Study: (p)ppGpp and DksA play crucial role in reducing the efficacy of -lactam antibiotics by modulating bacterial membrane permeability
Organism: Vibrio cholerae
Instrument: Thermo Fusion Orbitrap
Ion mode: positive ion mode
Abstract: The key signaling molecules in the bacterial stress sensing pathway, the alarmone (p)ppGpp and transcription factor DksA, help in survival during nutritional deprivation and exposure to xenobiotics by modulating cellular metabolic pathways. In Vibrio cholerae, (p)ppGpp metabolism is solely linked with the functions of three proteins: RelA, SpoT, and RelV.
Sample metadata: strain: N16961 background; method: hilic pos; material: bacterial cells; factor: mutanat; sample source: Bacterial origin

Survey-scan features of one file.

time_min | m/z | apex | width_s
18.47 | 371.1013 | 1.4e4 | 145
18.47 | 87.0442 | 4.9e3 | 333
18.50 | 165.0509 | 1.7e4 | 94
18.50 | 218.0336 | 1.4e4 | 215
18.50 | 485.0735 | 5.5e3 | 181
18.53 | 183.1016 | 7.0e3 | 207
18.53 | 113.0598 | 5.0e3 | 98
18.53 | 546.6533 | 4.9e3 | 66
18.53 | 410.7205 | 4.6e3 | 34
18.59 | 195.1227 | 9.1e3 | 27
18.59 | 276.2534 | 6.6e3 | 34
18.59 | 310.2014 | 5.6e3 | 16
18.59 | 538.1627 | 5.2e3 | 12
18.62 | 466.1490 | 7.0e3 | 12
18.62 | 269.2476 | 6.5e3 | 87
18.62 | 171.1015 | 4.5e3 | 98
18.65 | 305.2516 | 1.7e4 | 269
18.65 | 116.0166 | 1.1e4 | 285
18.65 | 201.1485 | 4.9e3 | 46
18.68 | 264.2534 | 1.5e4 | 725
18.68 | 153.0911 | 5.2e3 | 179
18.71 | 125.0710 | 6.2e3 | 89
18.74 | 263.2493 | 9.6e3 | 30
18.74 | 229.1435 | 5.0e3 | 89
18.74 | 282.8398 | 4.6e3 | 9
18.77 | 150.0267 | 6.3e3 | 511
18.79 | 236.1129 | 4.7e3 | 21
18.79 | 340.6856 | 4.7e3 | 57
18.79 | 223.1693 | 4.4e3 | 90
18.82 | 195.1226 | 8.5e3 | 7
18.82 | 352.7619 | 5.8e3 | 82
18.85 | 151.0965 | 1.4e4 | 115
18.85 | 90.0551 | 7.4e3 | 213
18.89 | 203.0855 | 8.8e3 | 16
18.89 | 152.8883 | 5.9e3 | 59
18.89 | 248.7815 | 5.5e3 | 122
18.91 | 200.1281 | 6.7e3 | 18
18.91 | 239.2006 | 4.6e3 | 82
18.94 | 181.1223 | 4.8e3 | 53
18.97 | 200.0230 | 5.2e4 | 32
18.97 | 195.1225 | 1.0e4 | 12
18.97 | 222.1125 | 6.2e3 | 62
18.97 | 256.1908 | 5.7e3 | 192
18.97 | 298.2207 | 4.7e3 | 37
18.97 | 332.8110 | 4.5e3 | 73
19.00 | 136.0758 | 7.1e3 | 73
19.00 | 127.1231 | 5.9e3 | 50
19.00 | 274.2459 | 4.4e3 | 62
19.03 | 185.1536 | 8.1e3 | 184
19.03 | 144.0656 | 4.9e3 | 32
19.03 | 173.0921 | 4.6e3 | 18
19.03 | 158.0965 | 4.4e3 | 39
19.06 | 215.1642 | 7.8e3 | 181
19.06 | 310.3106 | 4.5e3 | 18
19.09 | 195.1228 | 9.3e3 | 27
19.09 | 263.2493 | 8.5e3 | 80
19.09 | 132.0656 | 7.7e3 | 103
19.09 | 129.1023 | 5.6e3 | 314
19.09 | 388.7202 | 4.7e3 | 30
19.12 | 123.1169 | 4.7e3 | 12
19.12 | 84.0445 | 4.7e3 | 71
19.15 | 104.0707 | 9.7e3 | 57
19.15 | 328.7357 | 5.2e3 | 80
19.18 | 112.0758 | 5.4e3 | 30
19.18 | 450.7208 | 5.1e3 | 44
19.18 | 206.0893 | 4.5e3 | 25
19.21 | 466.1487 | 5.4e3 | 28
19.24 | 297.2173 | 2.4e4 | 298
19.30 | 408.7229 | 5.1e3 | 57
19.33 | 155.9743 | 5.7e3 | 27
19.33 | 302.8688 | 4.5e3 | 18
19.36 | 131.0816 | 1.4e4 | 741
19.36 | 272.2221 | 7.4e3 | 20
19.39 | 123.0554 | 4.1e4 | 747
19.39 | 271.2268 | 1.2e4 | 184
19.39 | 297.2423 | 9.5e3 | 12
19.39 | 295.2268 | 7.3e3 | 16
19.39 | 315.2122 | 5.8e3 | 14
19.42 | 194.1176 | 3.6e4 | 777
19.42 | 299.2581 | 2.1e4 | 11
19.42 | 375.0794 | 1.4e4 | 9
19.42 | 460.2941 | 1.1e4 | 7
19.42 | 440.2678 | 5.5e3 | 7
19.42 | 374.6861 | 4.7e3 | 59
19.42 | 177.0547 | 4.6e3 | 25
19.45 | 389.0951 | 3.4e4 | 9
19.45 | 373.1212 | 1.2e4 | 9
19.45 | 463.0277 | 1.1e4 | 7
19.45 | 98.0714 | 8.0e3 | 103
19.48 | 403.1108 | 2.5e4 | 9
19.48 | 166.0863 | 1.3e4 | 39
19.48 | 477.0434 | 8.0e3 | 7
19.48 | 344.2267 | 6.2e3 | 14
19.48 | 211.1693 | 5.4e3 | 284
19.48 | 289.1412 | 4.8e3 | 44
19.48 | 186.1489 | 4.7e3 | 27
19.54 | 332.1623 | 3.6e4 | 11
19.54 | 748.5420 | 1.2e4 | 7
19.54 | 195.1228 | 9.7e3 | 25
19.54 | 564.3378 | 7.3e3 | 9
19.54 | 414.6180 | 6.3e3 | 16
19.57 | 746.5626 | 3.7e4 | 9
19.57 | 688.5205 | 3.3e4 | 9
19.57 | 484.3845 | 2.4e4 | 7
19.57 | 732.5467 | 2.3e4 | 9
19.57 | 327.0082 | 2.1e4 | 12
19.57 | 818.3595 | 2.0e4 | 9
19.57 | 572.4370 | 2.0e4 | 9
19.57 | 616.4632 | 1.9e4 | 9
19.57 | 660.4896 | 1.8e4 | 9
19.57 | 528.4108 | 1.8e4 | 9
19.57 | 620.4370 | 1.6e4 | 7
19.57 | 704.5156 | 1.5e4 | 7
19.57 | 776.5731 | 1.5e4 | 7
19.57 | 542.4264 | 1.3e4 | 5
19.57 | 708.4892 | 1.2e4 | 9
19.57 | 330.2640 | 1.1e4 | 11
19.57 | 498.4001 | 9.9e3 | 7
19.57 | 212.1645 | 9.1e3 | 20
19.57 | 621.3966 | 9.0e3 | 12
19.57 | 834.6145 | 8.7e3 | 7
19.57 | 310.2013 | 8.0e3 | 14
19.57 | 586.4525 | 7.1e3 | 7
19.57 | 173.0822 | 6.2e3 | 18
19.57 | 134.0635 | 5.2e3 | 92
19.59 | 658.5100 | 6.7e4 | 9
19.59 | 600.4682 | 6.6e4 | 11
19.59 | 584.4734 | 6.2e4 | 11
19.59 | 424.3633 | 5.7e4 | 9
19.59 | 484.2542 | 5.6e4 | 11
19.59 | 702.5364 | 5.6e4 | 9
19.59 | 644.4944 | 4.7e4 | 11
19.59 | 628.4997 | 4.2e4 | 9
19.59 | 590.4264 | 3.5e4 | 9
19.59 | 672.5258 | 2.8e4 | 9
19.59 | 634.4524 | 2.7e4 | 9
19.59 | 678.4787 | 2.4e4 | 9
19.59 | 716.5521 | 2.1e4 | 9
19.59 | 329.0052 | 1.9e4 | 12
19.59 | 238.1802 | 1.9e4 | 12
19.59 | 790.5886 | 1.8e4 | 9
19.59 | 591.3873 | 1.8e4 | 7
19.59 | 722.5050 | 1.7e4 | 9
19.59 | 440.3583 | 1.7e4 | 11
19.59 | 228.1958 | 1.7e4 | 11
19.59 | 532.3846 | 1.7e4 | 7
19.59 | 396.3319 | 1.6e4 | 7
19.59 | 278.1752 | 1.6e4 | 11
19.59 | 576.4107 | 1.6e4 | 9
19.59 | 194.1540 | 1.6e4 | 12
19.59 | 267.1720 | 1.5e4 | 7
19.59 | 403.2327 | 1.5e4 | 5
19.59 | 547.3607 | 1.4e4 | 7
19.59 | 503.3347 | 1.4e4 | 9
19.59 | 635.4129 | 1.3e4 | 11
19.59 | 288.2534 | 1.2e4 | 9
19.59 | 533.3448 | 1.1e4 | 11
19.59 | 226.1802 | 1.1e4 | 51
19.59 | 294.2064 | 9.7e3 | 12
19.59 | 502.2435 | 9.5e3 | 12
19.59 | 176.0932 | 9.2e3 | 27
19.59 | 766.5313 | 8.9e3 | 7
19.59 | 352.3058 | 8.9e3 | 7
19.59 | 488.3583 | 8.9e3 | 9
19.59 | 752.5151 | 8.2e3 | 7
19.59 | 314.2690 | 8.2e3 | 16
19.59 | 630.4789 | 7.8e3 | 7
19.59 | 577.3701 | 7.7e3 | 11
19.59 | 331.0023 | 7.3e3 | 11
19.59 | 505.1835 | 7.1e3 | 11
19.59 | 306.2721 | 5.1e3 | 41
19.62 | 452.3947 | 6.4e4 | 9
19.62 | 394.3528 | 5.4e4 | 9
19.62 | 293.1748 | 4.4e4 | 11
19.62 | 205.0859 | 4.2e4 | 11
19.62 | 432.2381 | 4.0e4 | 11
19.62 | 546.4002 | 3.6e4 | 11
19.62 | 371.3265 | 3.5e4 | 9
19.62 | 408.3685 | 3.5e4 | 9
19.62 | 473.2647 | 3.3e4 | 9
19.62 | 502.3739 | 3.2e4 | 7
19.62 | 380.3371 | 3.0e4 | 9
19.62 | 169.1336 | 3.0e4 | 32
19.62 | 307.1904 | 2.7e4 | 11
19.62 | 346.2773 | 2.6e4 | 9
19.62 | 415.2116 | 2.3e4 | 9
19.62 | 208.1696 | 2.1e4 | 11
19.62 | 458.3476 | 2.1e4 | 7
19.62 | 364.3422 | 1.9e4 | 11
19.62 | 428.3373 | 1.8e4 | 9
19.62 | 209.1649 | 1.7e4 | 9
19.62 | 458.3842 | 1.6e4 | 9
19.62 | 223.0964 | 1.4e4 | 12
19.62 | 210.1852 | 1.2e4 | 12
19.62 | 459.3083 | 1.2e4 | 7
19.62 | 313.1436 | 1.1e4 | 11
19.62 | 331.1306 | 1.1e4 | 7
19.62 | 272.2585 | 1.0e4 | 9
19.62 | 561.3765 | 9.9e3 | 7
19.62 | 320.3160 | 9.8e3 | 23
